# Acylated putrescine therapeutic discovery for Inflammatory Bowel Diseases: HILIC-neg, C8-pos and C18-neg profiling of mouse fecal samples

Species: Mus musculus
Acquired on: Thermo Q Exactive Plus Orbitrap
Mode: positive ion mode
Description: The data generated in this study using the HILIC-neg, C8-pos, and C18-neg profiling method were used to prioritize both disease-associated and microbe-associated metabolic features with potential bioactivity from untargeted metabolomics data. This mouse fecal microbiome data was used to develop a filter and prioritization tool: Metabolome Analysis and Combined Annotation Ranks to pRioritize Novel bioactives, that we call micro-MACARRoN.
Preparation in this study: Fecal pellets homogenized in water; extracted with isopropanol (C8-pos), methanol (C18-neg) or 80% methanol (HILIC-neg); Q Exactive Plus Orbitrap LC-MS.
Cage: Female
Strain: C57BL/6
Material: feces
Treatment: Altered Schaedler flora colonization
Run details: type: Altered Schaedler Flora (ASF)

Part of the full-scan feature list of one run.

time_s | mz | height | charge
394 | 477.369 | 5.1e5 | 1
394 | 653.801 | 3.9e5 | -
394 | 639.460 | 3.2e5 | -
394 | 600.445 | 2.9e5 | 3
394 | 624.785 | 2.5e5 | -
394 | 586.103 | 2.1e5 | -
394 | 722.520 | 1.8e5 | 3
395 | 798.495 | 5.2e5 | 1
395 | 340.321 | 6.0e5 | -
395 | 601.387 | 4.6e5 | 1
395 | 281.247 | 3.0e5 | 1
395 | 263.237 | 2.9e5 | -
395 | 323.294 | 7.1e5 | 1
396 | 397.383 | 1.0e6 | 1
396 | 585.769 | 2.8e5 | -
396 | 708.179 | 2.6e5 | -
396 | 427.357 | 4.2e5 | -
396 | 345.277 | 2.2e5 | 1
396 | 639.126 | 2.3e5 | -
396 | 628.195 | 1.9e5 | 1
397 | 610.110 | 2.2e5 | 3
397 | 847.623 | 2.0e5 | -
397 | 411.325 | 6.4e5 | 1
397 | 471.381 | 2.0e5 | -
397 | 810.496 | 3.0e5 | -
397 | 449.282 | 2.3e5 | 1
397 | 395.368 | 5.8e5 | 1
398 | 433.308 | 2.9e5 | 1
398 | 613.387 | 2.5e5 | 1
398 | 571.094 | 2.3e5 | -
398 | 934.747 | 2.2e5 | -
398 | 556.419 | 2.0e5 | -
398 | 409.312 | 3.1e5 | -
398 | 693.169 | 2.8e5 | 3
398 | 609.775 | 2.5e5 | -
398 | 707.844 | 2.3e5 | -
398 | 825.610 | 2.0e5 | -
398 | 493.473 | 1.8e5 | -
398 | 442.301 | 1.1e6 | 1
398 | 457.272 | 3.3e5 | 1
398 | 654.380 | 2.1e5 | -
399 | 595.435 | 2.0e5 | -
399 | 826.112 | 1.9e5 | 2
399 | 678.828 | 3.1e5 | -
399 | 803.597 | 2.5e5 | -
399 | 502.374 | 1.8e5 | -
399 | 556.753 | 1.8e5 | -
400 | 595.100 | 2.2e5 | -
400 | 385.347 | 3.0e5 | -
400 | 678.494 | 2.7e5 | -
400 | 429.373 | 7.7e5 | 1
400 | 426.343 | 2.8e5 | -
400 | 663.818 | 2.5e5 | 3
400 | 638.422 | 2.0e5 | -
401 | 804.098 | 2.2e5 | 2
401 | 580.760 | 1.8e5 | -
401 | 781.584 | 6.0e5 | 1
401 | 425.339 | 8.8e5 | -
401 | 527.067 | 3.1e5 | -
401 | 649.143 | 3.0e5 | 3
402 | 679.164 | 1.8e5 | -
402 | 350.342 | 9.9e5 | 1
402 | 782.086 | 4.7e5 | 1
402 | 527.402 | 3.1e5 | -
403 | 635.136 | 2.0e5 | -
404 | 393.315 | 9.1e5 | 1
404 | 580.435 | 4.4e5 | -
404 | 673.149 | 1.9e5 | 3
404 | 583.173 | 1.9e5 | -
405 | 591.418 | 4.2e5 | 1
405 | 634.468 | 2.9e5 | 3
405 | 450.431 | 7.2e5 | 1
405 | 619.792 | 3.5e5 | 3
405 | 658.808 | 2.7e5 | -
405 | 598.434 | 2.4e5 | -
405 | 742.202 | 2.0e5 | -
405 | 581.437 | 1.8e5 | -
406 | 605.116 | 3.4e5 | 3
406 | 582.474 | 4.9e5 | 1
406 | 727.192 | 2.4e5 | -
406 | 741.867 | 2.1e5 | 1
406 | 658.473 | 2.0e5 | -
407 | 643.797 | 2.1e5 | 3
407 | 727.526 | 3.0e5 | -
408 | 624.446 | 5.4e5 | 1
408 | 590.442 | 3.5e5 | 3
408 | 876.644 | 2.0e5 | 2
408 | 614.781 | 1.9e5 | -
408 | 712.516 | 3.5e5 | 3
408 | 629.122 | 2.7e5 | 3
408 | 727.861 | 1.8e5 | -
409 | 936.763 | 6.7e5 | 1
409 | 608.488 | 4.6e5 | 1
409 | 561.090 | 3.1e5 | -
409 | 814.516 | 2.8e5 | 1
409 | 698.509 | 2.6e5 | -
409 | 854.631 | 2.3e5 | -
409 | 614.448 | 2.2e5 | -
409 | 713.185 | 2.2e5 | -
409 | 538.896 | 2.0e5 | -
